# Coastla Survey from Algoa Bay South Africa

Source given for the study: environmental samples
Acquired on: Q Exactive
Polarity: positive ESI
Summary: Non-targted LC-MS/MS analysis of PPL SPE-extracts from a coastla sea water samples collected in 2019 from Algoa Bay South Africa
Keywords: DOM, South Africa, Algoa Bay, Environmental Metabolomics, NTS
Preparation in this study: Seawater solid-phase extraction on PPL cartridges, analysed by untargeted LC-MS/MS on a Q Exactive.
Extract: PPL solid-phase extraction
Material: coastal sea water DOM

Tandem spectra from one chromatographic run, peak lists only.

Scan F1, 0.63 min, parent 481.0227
strong (>30%): 365.1057
medium (5-30%): 180.9488 185.0423 203.0527 222.9596 324.9916
weak (<5%): 80.9485 165.0012 282.9806 363.0326

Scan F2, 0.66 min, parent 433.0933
strong (>30%): 365.1057
medium (5-30%): 165.0010 185.0423 203.0527 267.0462
weak (<5%): 104.9927

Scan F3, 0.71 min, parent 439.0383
strong (>30%): 96.9223 277.0894 365.1054
medium (5-30%): 185.0421 203.0527 381.0796

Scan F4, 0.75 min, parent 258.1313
strong (>30%): 155.0679 171.0628 258.1311
weak (<5%): 116.0709

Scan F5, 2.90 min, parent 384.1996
strong (>30%): 297.1310
medium (5-30%): 281.1360 384.1997

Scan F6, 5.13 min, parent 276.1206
strong (>30%): 276.1213
medium (5-30%): 136.0761 137.0965 176.1080 200.0856 214.1596 216.9511 218.1173 234.9626
weak (<5%): 86.0975 95.0499 96.0818 99.9878 108.0807 109.1011 122.0606 123.0421 131.0861 132.0811 134.0959 148.0757 158.0961 171.1042 176.0682 190.1230 248.1261 258.1513 266.7367

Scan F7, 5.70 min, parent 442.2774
strong (>30%): 355.2091 442.2777
medium (5-30%): 339.2142 383.2041

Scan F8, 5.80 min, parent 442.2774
strong (>30%): 355.2091 442.2776
medium (5-30%): 339.2142 383.2041

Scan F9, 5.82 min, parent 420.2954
strong (>30%): 236.1492 420.2957
medium (5-30%): 144.1019 402.2851
weak (<5%): 162.1124

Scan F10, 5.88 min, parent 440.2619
strong (>30%): 353.1934
medium (5-30%): 337.1984 440.2634
weak (<5%): 381.1885

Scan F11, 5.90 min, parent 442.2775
strong (>30%): 355.2091 442.2776
medium (5-30%): 339.2141 383.2041

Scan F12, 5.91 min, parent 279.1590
strong (>30%): 79.0549 81.0705 86.0970 91.0547 93.0704 95.0496 95.0861 105.0703 107.0496 107.0859 109.0651 113.0601 117.0701 119.0858 120.0811 121.0651 121.1014 129.0699 131.0857 133.0647 133.1014 135.0804 143.0858 145.1012 147.0806 149.0963 159.0803 159.1169 161.0961 163.1118 183.1168 201.1274 215.1430 243.1380 261.1484 279.1558

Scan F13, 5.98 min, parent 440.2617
strong (>30%): 353.1934
medium (5-30%): 337.1985 440.2621
weak (<5%): 381.1883

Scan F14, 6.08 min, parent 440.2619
strong (>30%): 353.1935
medium (5-30%): 337.1986 440.2628
weak (<5%): 381.1883

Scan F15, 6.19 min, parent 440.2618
strong (>30%): 353.1935
medium (5-30%): 337.1985 381.1883 440.2631

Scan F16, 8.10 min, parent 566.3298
strong (>30%): 479.2616
medium (5-30%): 463.2667 507.2565 566.3298

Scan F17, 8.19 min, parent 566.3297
strong (>30%): 479.2616
medium (5-30%): 463.2666 507.2564 566.3298

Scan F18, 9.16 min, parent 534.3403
strong (>30%): 447.2719
medium (5-30%): 431.2770 534.3405
weak (<5%): 475.2668

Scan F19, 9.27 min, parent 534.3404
strong (>30%): 447.2720
medium (5-30%): 431.2770 475.2667 534.3406

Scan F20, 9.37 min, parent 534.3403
strong (>30%): 447.2718
medium (5-30%): 431.2769 475.2665 534.3403

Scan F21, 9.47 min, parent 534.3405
strong (>30%): 447.2718
medium (5-30%): 431.2769 475.2666 534.3405
